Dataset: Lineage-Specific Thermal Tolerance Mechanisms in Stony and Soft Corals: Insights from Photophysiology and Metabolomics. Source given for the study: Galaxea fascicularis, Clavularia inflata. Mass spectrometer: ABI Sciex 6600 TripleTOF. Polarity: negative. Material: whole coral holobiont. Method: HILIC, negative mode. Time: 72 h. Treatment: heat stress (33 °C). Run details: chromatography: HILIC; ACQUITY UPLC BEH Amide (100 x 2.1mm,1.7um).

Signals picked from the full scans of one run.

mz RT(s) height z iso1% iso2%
137.0348 347 4.9e3 - - -
440.2153 347 2.0e3 - - -
330.1652 347 1.7e3 - - -
365.1328 348 5.4e3 - - -
258.1815 348 4.3e3 - - -
509.1815 348 2.5e3 1 25 -
646.3688 348 1.9e3 - - -
303.0373 348 1.8e3 - - -
149.0713 348 9.3e3 1 7 -
179.9788 348 7.8e3 - - -
325.0938 348 2.9e3 - - -
265.0784 348 2.6e3 - - -
167.0817 348 2.4e3 - - -
328.0733 348 1.7e3 - - -
938.5661 348 1.7e3 1 65 -
225.0874 349 5.6e3 1 12 -
148.0067 349 2.2e3 - - -
339.0342 350 7.6e3 - - -
316.0509 350 5.9e3 - - -
399.0517 350 5.0e3 - - -
421.0277 350 4.5e3 - - -
583.1364 350 2.3e3 - - -
158.0450 351 2.3e4 1 7 -
748.3427 351 2.3e3 1 55 -
101.0243 351 1.8e3 - - -
642.3422 351 1.5e4 1 35 -
265.1464 351 8.3e3 1 11 5
302.0711 351 6.7e3 - - -
239.0763 351 5.4e3 - - -
160.0610 351 5.1e3 - - -
602.3481 351 4.7e3 - - -
398.1255 351 4.0e3 - - -
386.0921 351 3.2e3 1 14 17
145.0135 351 2.9e3 - - -
500.1587 351 2.5e3 - - -
417.1316 351 2.3e3 - - -
157.1227 351 2.2e3 - - -
415.1171 351 1.9e3 - - -
114.0557 351 1.7e3 - - -
404.1016 352 1.5e4 1 16 -
277.0855 352 6.5e3 - - -
194.9048 352 3.1e3 - - -
339.9019 352 2.6e3 - - -
460.1655 352 2.3e3 - - -
179.0555 352 1.9e3 - - -
341.1074 353 2.6e4 1 16 -
401.1276 353 3.6e3 - - -
423.1085 353 3.2e3 - - -
180.0269 353 3.2e3 - - -
299.0667 353 2.7e3 - - -
222.9137 353 1.8e3 - - -
264.9238 353 1.7e3 - - -
122.9671 354 8.8e3 - - -
166.9562 354 3.5e3 - - -
240.9633 354 3.2e3 - - -
387.1851 354 3.0e3 - - -
162.9590 354 2.3e3 - - -
376.9051 354 3.2e4 - - -
228.9309 354 3.2e4 - - -
400.8651 354 3.0e4 - - -
334.8945 354 2.2e4 - - -
416.8963 354 2.1e4 1 10 -
482.8670 354 1.8e4 - - -
440.8586 354 1.6e4 - - -
612.7921 354 1.5e4 - - -
506.8282 354 1.3e4 - - -
824.7210 354 1.1e4 - - -
522.8596 354 1.0e4 - - -
546.8221 354 8.0e3 - - -
718.7568 354 7.2e3 - - -
840.7497 354 7.0e3 - - -
930.6835 354 6.0e3 - - -
652.7853 354 5.0e3 - - -
272.9204 354 3.8e3 - - -
946.7146 354 3.8e3 - - -
100.9854 354 2.9e3 - - -
758.7513 354 2.8e3 - - -
322.9660 354 2.6e3 - - -
256.9943 354 2.2e3 - - -
241.0169 354 2.0e3 - - -
409.1676 354 2.0e3 - - -
306.9889 354 1.9e3 - - -
458.9058 355 2.9e4 - - -
498.8987 355 1.6e4 1 18 -
604.8619 355 9.4e3 - - -
628.8222 355 6.9e3 - - -
694.7970 355 5.7e3 - - -
776.7969 355 5.7e3 - - -
882.7597 355 5.5e3 - - -
710.8256 355 4.9e3 - - -
734.7874 355 4.5e3 - - -
486.9702 355 3.9e3 - - -
144.9749 355 3.4e3 - - -
898.7913 355 3.3e3 - - -
176.9826 355 2.8e3 - - -
178.0859 355 2.2e3 - - -
646.8721 356 2.2e4 1 11 -
580.9011 356 2.1e4 1 34 -
564.8704 356 1.7e4 - - -
164.9773 356 1.7e4 - - -
588.8299 356 1.1e4 - - -
752.8369 356 9.4e3 - - -
670.8341 356 9.4e3 - - -
76.9698 356 9.3e3 - - -
435.9472 356 9.1e3 - - -
552.9945 356 7.5e3 - - -
600.9526 356 6.6e3 - - -
470.9916 356 6.1e3 - - -
287.9758 356 5.2e3 - - -
792.8270 356 5.2e3 - - -
858.7961 356 5.2e3 - - -
940.8004 356 4.6e3 - - -
601.9064 356 4.5e3 - - -
182.0114 356 3.8e3 - - -
816.7941 356 2.4e3 - - -
662.9034 356 2.4e4 1 54 -
728.8755 356 2.3e4 1 17 -
998.8410 356 1.4e4 - - -
850.8681 356 1.3e4 1 68 -
451.9790 356 1.3e4 - - -
283.0265 356 1.2e4 - - -
768.8679 356 1.2e4 1 46 -
517.9499 356 1.1e4 - - -
369.9773 356 1.1e4 1 22 -
686.8633 356 1.0e4 1 31 -
630.9263 356 1.0e4 - - -
834.8399 356 1.0e4 - - -
716.8960 356 8.9e3 - - -
916.8415 356 8.7e3 - - -
683.9126 356 8.7e3 - - -
757.8937 356 8.6e3 - - -
777.8907 356 6.4e3 - - -
330.9889 356 5.7e3 - - -
260.0885 356 5.4e3 - - -
675.8943 356 5.2e3 - - -
634.8931 356 4.6e3 - - -
695.8879 356 4.6e3 - - -
568.9743 356 3.4e3 - - -
323.0198 356 2.9e3 - - -
592.9848 356 1.7e3 - - -
744.9065 357 2.6e4 - - -
892.8804 357 2.6e4 1 18 -
810.8757 357 2.6e4 1 20 -
533.9821 357 2.5e4 - - -
745.9123 357 2.2e4 - - -
610.9286 357 1.5e4 - - -
577.9433 357 1.3e4 - - -
705.9182 357 1.1e4 - - -
156.0267 357 1.1e4 - - -
932.8737 357 1.1e4 - - -
142.9955 357 9.3e3 - - -
569.9280 357 6.9e3 - - -
859.8924 357 6.5e3 - - -
299.0040 357 6.3e3 - - -
536.9435 357 5.7e3 - - -
245.9954 357 4.9e3 - - -
652.4309 357 4.5e3 - - -
713.4352 357 3.8e3 - - -
507.9994 357 3.5e3 - - -
405.0223 357 3.4e3 - - -
611.4289 357 2.9e3 - - -
651.9323 358 2.5e4 - - -
618.9455 358 2.0e4 - - -
839.8923 358 1.2e4 - - -
616.9847 358 1.1e4 - - -
1014.8770 358 8.2e3 - - -
693.4300 358 7.8e3 - - -
724.9110 358 7.4e3 - - -
818.8974 358 7.4e3 - - -
798.8944 358 7.0e3 - - -
634.9968 358 5.8e3 - - -
1027.8628 358 5.2e3 - - -
619.4453 358 4.2e3 - - -
924.8640 358 3.3e3 - - -
974.8816 358 3.3e4 1 29 -
692.9329 358 3.1e4 - - -
1056.8867 358 3.0e4 1 31 -
329.9851 358 2.3e4 1 24 -
712.9309 358 2.1e4 - - -
847.9147 358 1.3e4 - - -
1080.8451 358 1.3e4 - - -
880.9012 358 1.2e4 - - -
806.9143 358 1.2e4 - - -
587.4707 358 8.8e3 - - -
963.3978 358 8.5e3 - - -
511.0204 358 8.1e3 - - -
1045.8905 358 7.8e3 - - -
900.8963 358 7.2e3 - - -
1162.8510 358 7.0e3 - - -
922.3986 358 6.6e3 - - -
795.4382 358 6.5e3 - - -
754.4307 358 6.3e3 - - -
589.9997 358 5.6e3 - - -
889.4169 358 5.5e3 - - -
320.0328 358 5.3e3 - - -
1139.3839 358 5.0e3 - - -
200.0524 358 4.8e3 - - -
672.4279 358 4.7e3 - - -
492.0023 358 3.9e3 - - -
1023.9003 358 3.8e3 - - -
659.9455 359 3.0e4 - - -
990.9111 359 3.0e4 - - -
1072.9207 359 2.4e4 - - -
1138.8878 359 2.3e4 - - -
143.0200 359 2.2e4 - - -
673.0216 359 1.4e4 - - -
951.4262 359 1.4e4 - - -
1015.8830 359 1.1e4 1 48 -
917.9352 359 9.7e3 - - -
1034.9220 359 9.3e3 - - -
765.9115 359 9.0e3 - - -
365.0280 359 8.0e3 - - -
1096.8704 359 7.3e3 - - -
660.4470 359 6.7e3 - - -
994.8823 359 5.4e3 - - -
732.9767 359 5.4e3 - - -
648.9729 359 5.3e3 - - -
425.9943 359 4.7e3 - - -
1150.8613 359 4.7e3 - - -
1198.9119 359 4.7e3 - - -
1024.9868 359 4.6e3 - - -
381.0062 359 3.7e3 - - -
529.0325 359 3.5e3 - - -
409.6816 359 3.5e3 - - -
942.9894 360 3.1e4 1 44 -
729.9642 360 2.9e4 - - -
1073.9188 360 2.8e4 - - -
835.9320 360 2.4e4 - - -
1003.9011 360 2.0e4 - - -
775.4338 360 1.6e4 2 52 -
770.9688 360 1.4e4 - - -
734.4354 360 1.3e4 2 52 -
636.0006 360 1.3e4 - - -
933.8821 360 1.2e4 - - -
1126.9194 360 1.2e4 - - -
929.9170 360 1.2e4 - - -
447.0301 360 1.1e4 - - -
992.4233 360 1.1e4 2 108 -
869.4200 360 1.0e4 - - -
864.9468 360 1.0e4 - - -
1097.8861 360 1.0e4 1 73 -
1074.4256 360 8.7e3 - - -
828.4182 360 8.3e3 2 105 -
1162.8403 360 8.2e3 - - -
671.9989 360 8.2e3 - - -
1109.8635 360 7.3e3 - - -
467.5368 360 6.9e3 - - -
787.4120 360 6.8e3 - - -
1127.8939 360 6.3e3 - - -
1011.9183 360 6.2e3 - - -
798.9987 360 6.1e3 - - -
402.0337 360 5.7e3 - - -
1057.3861 360 5.5e3 2 170 -
222.3162 360 5.0e3 - - -
566.0378 360 4.4e3 - - -
573.1585 360 3.7e3 - - -
729.9701 360 3.3e4 - - -
938.9427 360 3.3e4 1 30 -
823.9538 360 2.7e4 - - -
794.9318 360 2.7e4 - - -
857.4396 360 2.4e4 2 57 -
565.9655 360 2.4e4 - - -
722.4530 360 2.3e4 2 58 -
845.4574 360 2.2e4 - - -
876.9329 360 2.0e4 - - -
628.4745 360 1.9e4 - - -
898.4363 360 1.9e4 2 55 -
955.9824 360 1.6e4 - - -
1044.9013 360 1.5e4 - - -
939.4434 360 1.4e4 2 70 -
594.9853 360 1.2e4 - - -
689.4664 360 1.1e4 - - -
1179.8848 360 1.0e4 - - -
915.4814 360 9.5e3 - - -
701.4524 360 9.2e3 - - -
739.4974 360 8.7e3 - - -
607.4695 360 8.5e3 - - -
1097.8779 360 8.3e3 - - -
1143.9486 360 8.1e3 - - -
742.4495 360 7.7e3 2 58 -
839.9067 360 7.4e3 - - -
599.4496 360 7.0e3 - - -
1127.4073 360 6.5e3 - - -
836.4364 360 6.3e3 - - -
783.4489 360 6.1e3 - - -
553.9907 360 6.1e3 - - -
537.0103 360 5.0e3 - - -
373.0082 360 4.9e3 - - -
409.9998 360 4.9e3 - - -
780.4930 360 4.7e3 - - -
455.0082 360 4.4e3 - - -
1016.3834 360 4.4e3 2 122 -
1026.0041 360 4.2e3 - - -
753.9993 360 4.2e3 - - -
545.0099 360 2.8e3 - - -
710.4721 361 3.2e4 - - -
669.4730 361 2.8e4 - - -
873.9795 361 2.7e4 - - -
751.4753 361 2.6e4 - - -
763.4555 361 2.6e4 1 16 -
962.9002 361 2.4e4 1 34 -
681.4525 361 2.4e4 - - -
753.9302 361 2.3e4 - - -
792.4769 361 2.3e4 - - -
816.4362 361 2.3e4 - - -
1125.0487 361 2.3e4 - - -
1072.9115 361 2.2e4 - - -
914.9768 361 2.1e4 - - -
545.9687 361 2.0e4 - - -
1130.9575 361 1.8e4 1 64 -
833.4762 361 1.7e4 - - -
640.4535 361 1.5e4 2 51 -
140.5752 361 1.5e4 - - -
980.4461 361 1.5e4 - - -
886.4600 361 1.5e4 2 104 -
775.4416 361 1.5e4 - - -
927.4625 361 1.4e4 - - -
1154.9152 361 1.4e4 - - -
1085.9023 361 1.4e4 - - -
635.9889 361 1.3e4 - - -
730.4745 361 1.2e4 - - -
1033.4253 361 1.1e4 - - -
1102.9459 361 1.0e4 - - -
1004.4020 361 9.8e3 - - -
1115.4291 361 9.4e3 - - -
958.9347 361 9.3e3 - - -
982.8908 361 9.3e3 - - -
304.0565 361 8.8e3 - - -
996.9817 361 8.7e3 - - -
874.4841 361 8.0e3 - - -
385.7972 361 7.6e3 - - -
1156.4230 361 7.6e3 - - -
1139.8748 361 6.8e3 - - -
693.4370 361 6.2e3 2 75 -
821.4982 361 5.9e3 - - -
918.4325 361 5.8e3 - - -
484.0337 361 5.8e3 - - -
463.0060 361 5.4e3 - - -
746.4164 361 5.3e3 - - -
1052.9257 361 4.8e3 - - -
619.0139 361 4.5e3 - - -
127.0007 361 3.0e3 - - -
804.4546 361 2.5e4 2 59 -
648.4656 361 9.6e3 - - -
1086.4059 361 8.2e3 - - -
1174.9655 361 8.1e3 - - -
1139.8912 361 7.9e3 - - -
1045.4032 361 7.2e3 - - -
291.0046 361 6.8e3 - - -
1167.9177 361 6.5e3 - - -
549.2744 361 6.4e3 - - -
330.9906 361 5.9e3 - - -
650.9765 361 4.0e3 - - -
343.9205 361 3.5e3 - - -
524.9648 362 6.3e3 - - -
1068.8625 362 4.4e3 - - -
566.4642 362 3.9e3 - - -
560.9747 362 3.5e3 - - -
671.9286 363 1.5e4 - - -
534.9805 363 6.1e3 - - -
746.9179 363 5.3e3 - - -
184.0578 363 5.1e3 - - -
811.8744 363 4.0e3 - - -
327.9981 363 3.9e3 - - -
452.9806 363 3.8e3 - - -
662.9034 363 2.7e4 - - -
728.8744 363 2.4e4 - - -
580.8996 363 2.1e4 - - -
227.0634 363 1.5e4 - - -
552.9997 363 6.4e3 - - -
916.8413 363 5.9e3 - - -
581.9109 363 4.4e3 - - -
956.8340 363 4.3e3 - - -
536.9401 363 4.1e3 - - -
661.0362 363 3.4e3 - - -
646.8725 364 1.9e4 - - -
564.8694 364 1.8e4 - - -
752.8364 364 9.6e3 - - -
834.8375 364 7.2e3 - - -
792.8272 364 6.0e3 - - -
470.9934 364 3.7e3 - - -
568.9716 364 3.1e3 - - -
898.8009 364 2.9e3 - - -
940.8024 364 2.9e3 - - -
579.0347 364 1.8e3 - - -
458.9057 364 2.9e4 - - -
482.8693 364 2.0e4 - - -
498.8981 364 1.6e4 - - -
588.8287 364 1.2e4 - - -
670.8343 364 1.0e4 - - -
604.8615 364 9.9e3 - - -
628.8233 364 6.9e3 - - -
882.7621 364 5.2e3 - - -
331.0478 364 4.6e3 - - -
734.7882 364 4.3e3 - - -
800.7584 364 3.8e3 - - -
1094.6886 364 3.7e3 - - -
176.9826 364 2.6e3 - - -
323.0190 364 2.5e3 - - -
376.9046 365 3.2e4 - - -
